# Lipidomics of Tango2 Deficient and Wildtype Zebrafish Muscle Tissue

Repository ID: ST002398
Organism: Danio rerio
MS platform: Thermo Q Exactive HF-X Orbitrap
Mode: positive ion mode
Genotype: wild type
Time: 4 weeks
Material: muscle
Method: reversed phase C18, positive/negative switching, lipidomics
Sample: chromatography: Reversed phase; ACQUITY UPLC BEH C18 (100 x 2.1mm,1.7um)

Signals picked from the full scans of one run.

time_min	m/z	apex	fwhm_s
12.69	986.779	9.4e6	33
12.69	929.760	7.7e6	28
12.69	296.295	5.3e6	17
12.69	610.615	5.0e6	10
12.69	1441.920	4.2e6	15
12.71	612.608	6.8e7	6
12.71	946.726	4.7e7	6
12.71	666.640	3.6e7	10
12.71	670.610	2.8e7	8
12.71	933.638	1.7e7	8
12.71	600.609	1.3e7	6
12.71	857.606	7.9e6	18
12.71	831.655	4.8e6	9
12.71	503.410	4.2e6	6
12.73	684.650	6.8e7	12
12.73	850.675	5.8e7	8
12.73	828.694	5.6e7	8
12.73	895.683	5.2e7	6
12.73	917.664	3.0e7	9
12.73	828.649	2.7e7	8
12.73	617.457	2.1e7	9
12.73	797.691	2.0e7	6
12.73	687.630	2.0e7	8
12.73	839.683	1.5e7	6
12.73	799.665	1.4e7	25
12.73	904.753	9.5e6	41
12.73	1685.393	9.4e6	9
12.73	383.148	9.3e6	84
12.73	778.609	6.6e6	6
12.75	867.649	6.4e7	9
12.75	883.622	3.1e7	9
12.75	656.635	2.6e7	9
12.75	808.647	1.2e7	8
12.75	827.656	6.4e6	7
12.75	593.550	6.3e6	9
12.75	385.274	6.2e6	5
12.75	252.269	5.8e6	9
12.77	962.724	9.2e7	8
12.77	820.703	6.8e7	7
12.77	948.737	4.1e7	9
12.77	658.650	2.1e7	7
12.77	282.279	2.1e7	13
12.77	918.723	2.0e7	9
12.77	907.680	6.3e6	14
12.77	236.237	6.0e6	5
12.77	854.664	5.9e6	7
12.77	968.740	4.6e6	13
12.77	539.410	4.3e6	13
12.79	920.709	8.4e7	7
12.79	622.614	5.8e7	7
12.79	586.593	5.4e7	7
12.79	613.483	3.5e7	30
12.79	802.633	2.6e7	7
12.79	661.613	2.1e7	7
12.79	644.596	1.9e7	5
12.79	841.634	1.5e7	18
12.79	574.592	1.0e7	5
12.79	908.791	8.6e6	7
12.79	389.305	7.5e6	5
12.79	676.661	6.3e6	20
12.79	933.695	6.1e6	17
12.79	734.628	5.4e6	8
12.79	664.458	4.6e6	58
12.79	905.665	4.4e6	13
12.79	626.523	4.2e6	27
12.82	936.767	8.0e7	21
12.82	879.745	6.3e7	18
12.82	962.781	4.8e7	22
12.82	846.293	3.1e7	7
12.82	798.660	2.3e7	26
12.82	915.778	1.5e7	14
12.82	846.719	1.5e7	5
12.82	663.499	9.0e6	22
12.82	634.614	8.8e6	7
12.82	682.647	7.9e6	5
12.82	987.783	6.0e6	37
12.84	853.729	6.6e7	18
12.84	812.701	6.4e7	6
12.84	900.709	4.8e7	16
12.84	974.755	1.9e7	10
12.84	866.744	1.6e7	6
12.84	819.714	1.4e7	18
12.84	983.875	1.2e7	121
12.84	905.764	9.7e6	20
12.84	619.565	5.6e6	16
12.84	955.802	4.8e6	21
12.86	810.661	9.3e7	10
12.86	944.735	3.2e7	8
12.86	633.638	2.6e7	8
12.86	853.672	2.4e7	5
12.86	931.761	1.6e7	10
12.86	929.731	1.6e7	8
12.86	930.749	1.5e7	5
12.86	878.692	1.4e7	5
12.86	614.624	1.3e7	8
12.86	587.468	1.3e7	24
12.86	801.601	9.5e6	4
12.86	899.760	8.0e6	21
12.86	873.740	7.8e6	13
12.86	981.282	7.7e6	14
